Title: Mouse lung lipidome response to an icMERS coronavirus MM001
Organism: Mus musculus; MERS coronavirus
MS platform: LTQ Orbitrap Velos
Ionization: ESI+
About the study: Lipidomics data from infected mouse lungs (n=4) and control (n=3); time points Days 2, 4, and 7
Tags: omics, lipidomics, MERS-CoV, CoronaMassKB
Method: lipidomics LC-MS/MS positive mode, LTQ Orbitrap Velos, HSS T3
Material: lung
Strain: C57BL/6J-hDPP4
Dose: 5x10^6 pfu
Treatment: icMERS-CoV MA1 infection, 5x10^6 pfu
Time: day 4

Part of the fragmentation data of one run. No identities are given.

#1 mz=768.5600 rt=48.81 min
[184.1168, 100]; [361.3780, 16]; [377.3369, 9]; [408.4059, 6]; [551.7017, 25]; [625.7705, 6]; [627.6322, 100]; [692.7484, 5]; [709.5990, 42]; [710.7588, 12]; [715.6135, 6]; [733.7732, 9]; [750.6814, 53]; [751.6462, 41]

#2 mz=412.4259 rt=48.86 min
[91.9711, 21]; [96.9693, 18]; [152.0003, 22]; [171.0064, 23]; [177.1321, 20]; [266.1179, 20]; [301.1412, 81]; [329.3220, 23]; [338.3434, 69]; [362.9417, 19]; [394.4031, 100]

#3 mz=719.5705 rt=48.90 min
[184.0815, 100]; [184.7860, 12]; [701.7330, 24]

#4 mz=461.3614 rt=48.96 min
[99.1319, 34]; [141.1436, 59]; [149.0579, 10]; [155.1552, 52]; [288.1714, 5]; [289.2120, 100]; [303.1893, 85]; [307.2418, 28]; [321.2622, 24]

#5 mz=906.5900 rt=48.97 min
[341.2230, 12]; [355.1512, 23]; [429.1262, 47]; [627.6825, 21]; [632.6376, 13]; [646.6682, 19]; [831.8239, 14]; [846.8124, 21]; [847.9926, 23]; [848.7883, 70]; [870.8485, 12]; [874.7891, 13]; [888.6514, 100]; [889.7328, 19]

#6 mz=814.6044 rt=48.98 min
[184.0755, 48]; [627.7356, 9]; [628.6352, 14]; [629.6550, 85]; [642.6487, 4]; [671.6727, 6]; [672.6708, 12]; [673.6564, 100]; [716.5963, 47]; [796.7511, 20]

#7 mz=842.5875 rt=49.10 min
[184.0243, 6]; [622.4589, 5]; [676.5013, 4]; [806.6726, 26]; [808.7463, 25]; [824.6760, 100]; [825.3370, 6]

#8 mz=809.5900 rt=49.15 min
[184.1859, 100]; [185.1725, 17]; [494.5407, 11]; [561.8531, 14]; [577.9178, 13]; [578.6862, 18]; [624.7056, 33]; [625.7223, 20]; [631.8115, 11]; [650.7721, 15]; [668.7603, 33]; [711.6455, 15]; [791.7112, 54]; [792.7135, 31]

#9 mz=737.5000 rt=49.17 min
[184.0730, 100]; [184.9007, 4]; [185.0765, 31]; [186.0773, 21]; [549.2975, 5]; [605.3813, 5]; [628.5061, 5]; [639.4399, 8]; [661.4314, 5]

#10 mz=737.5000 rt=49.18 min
[184.0605, 36]; [185.1323, 23]; [186.1118, 9]; [457.2170, 7]; [551.6837, 6]; [552.6342, 66]; [596.7357, 12]; [639.6624, 34]; [661.7589, 6]; [679.5884, 100]; [692.7111, 9]; [705.7300, 8]; [718.7006, 15]; [719.8125, 50]

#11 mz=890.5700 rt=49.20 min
[342.4094, 5]; [627.7564, 12]; [628.7063, 53]; [629.7090, 40]; [630.7047, 100]; [703.7480, 5]; [704.7874, 13]; [705.7416, 62]; [759.8596, 8]; [832.7999, 10]; [872.2346, 5]; [872.8989, 28]; [873.7100, 6]

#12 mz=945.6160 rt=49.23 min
[319.1623, 42]; [363.3270, 15]; [627.7198, 85]; [628.7916, 30]; [641.5037, 55]; [651.7307, 18]; [703.6760, 16]; [831.8153, 42]; [832.7896, 35]; [885.7795, 18]; [887.0680, 17]; [926.8738, 23]; [927.8444, 100]; [928.8951, 18]

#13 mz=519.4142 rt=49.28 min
[151.1744, 5]; [459.4931, 5]; [473.5447, 4]; [501.5861, 100]; [502.5108, 19]; [511.4842, 6]

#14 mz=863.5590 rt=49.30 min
[603.6736, 12]; [677.7657, 7]; [678.6721, 100]; [732.7938, 13]; [805.8295, 9]; [845.8014, 15]; [846.6570, 5]

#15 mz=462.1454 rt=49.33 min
[95.0850, 5]; [109.1010, 6]; [132.0832, 4]; [149.0445, 27]; [150.0439, 12]; [225.0414, 6]; [274.1768, 4]; [310.1249, 5]; [341.0173, 28]; [342.0183, 60]; [359.0275, 36]; [360.0282, 100]; [424.7757, 4]; [430.0883, 31]

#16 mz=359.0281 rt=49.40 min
[143.1677, 38]; [169.1878, 32]; [177.0025, 51]; [192.9216, 48]; [207.2089, 35]; [256.2927, 58]; [267.1521, 79]; [270.1849, 42]; [291.3506, 38]; [297.3352, 100]; [313.1704, 51]; [316.0962, 40]; [323.2899, 72]; [324.3039, 47]

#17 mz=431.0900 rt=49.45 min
[98.9842, 4]; [149.0447, 36]; [150.0437, 4]; [151.0414, 14]; [167.0551, 8]; [225.0426, 5]; [326.9840, 6]; [341.0178, 10]; [342.0179, 10]; [343.0155, 63]; [359.0280, 18]; [360.0286, 15]; [361.0260, 100]; [431.0870, 10]

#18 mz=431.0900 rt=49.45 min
[341.1315, 16]; [342.1594, 16]; [343.1323, 100]

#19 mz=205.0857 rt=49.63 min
[117.8725, 70]; [147.9161, 78]; [184.0701, 80]; [205.0873, 100]

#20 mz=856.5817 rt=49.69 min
[184.1057, 100]; [671.6290, 9]; [769.6173, 7]; [798.7382, 11]; [838.7496, 8]

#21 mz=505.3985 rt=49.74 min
[149.9976, 6]; [281.1934, 6]; [299.2800, 7]; [338.7582, 6]; [408.4440, 6]; [420.5080, 7]; [445.4740, 21]; [447.4501, 21]; [456.4598, 8]; [460.5333, 16]; [469.5399, 20]; [477.1807, 6]; [487.5155, 100]; [488.5124, 38]

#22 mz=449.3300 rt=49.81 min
[85.1203, 9]; [141.1440, 22]; [191.1366, 6]; [289.3232, 35]; [290.2485, 34]; [291.2197, 55]; [295.1215, 6]; [309.1913, 20]; [352.3528, 6]; [391.4336, 9]; [407.3567, 6]; [431.3793, 100]; [432.3890, 35]; [433.1520, 94]

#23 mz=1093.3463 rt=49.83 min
[457.0897, 12]; [470.3968, 23]; [471.5393, 16]; [482.4461, 14]; [709.8545, 12]; [780.7379, 100]; [962.9280, 13]; [1033.8370, 25]; [1058.6809, 14]; [1060.9984, 13]; [1065.1661, 13]; [1074.9329, 90]; [1075.9734, 90]; [1077.0609, 13]

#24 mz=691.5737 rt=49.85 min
[184.1148, 100]; [673.7526, 11]

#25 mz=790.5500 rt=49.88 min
[184.0381, 14]; [603.7189, 13]; [604.7035, 22]; [605.6516, 100]; [647.6639, 6]; [648.6486, 13]; [649.6122, 69]; [692.5714, 6]

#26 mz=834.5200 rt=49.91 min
[184.0736, 7]; [208.0084, 17]; [627.6700, 21]; [649.6239, 100]; [650.3208, 4]; [736.6862, 12]; [747.6132, 40]

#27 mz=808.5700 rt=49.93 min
[184.0503, 100]; [185.0487, 29]; [186.0500, 11]

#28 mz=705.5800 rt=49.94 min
[184.0730, 100]; [185.0766, 26]; [186.0773, 10]

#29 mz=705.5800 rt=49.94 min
[184.1163, 100]; [185.0807, 31]; [186.1791, 10]; [687.7121, 13]

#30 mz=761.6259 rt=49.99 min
[184.1662, 100]; [185.2253, 29]; [285.2073, 7]; [388.4533, 8]; [549.2310, 7]; [576.7444, 38]; [578.6372, 8]; [604.7797, 8]; [622.2259, 9]; [663.7367, 10]; [702.6138, 8]; [703.7891, 13]; [743.7623, 45]; [744.7311, 14]
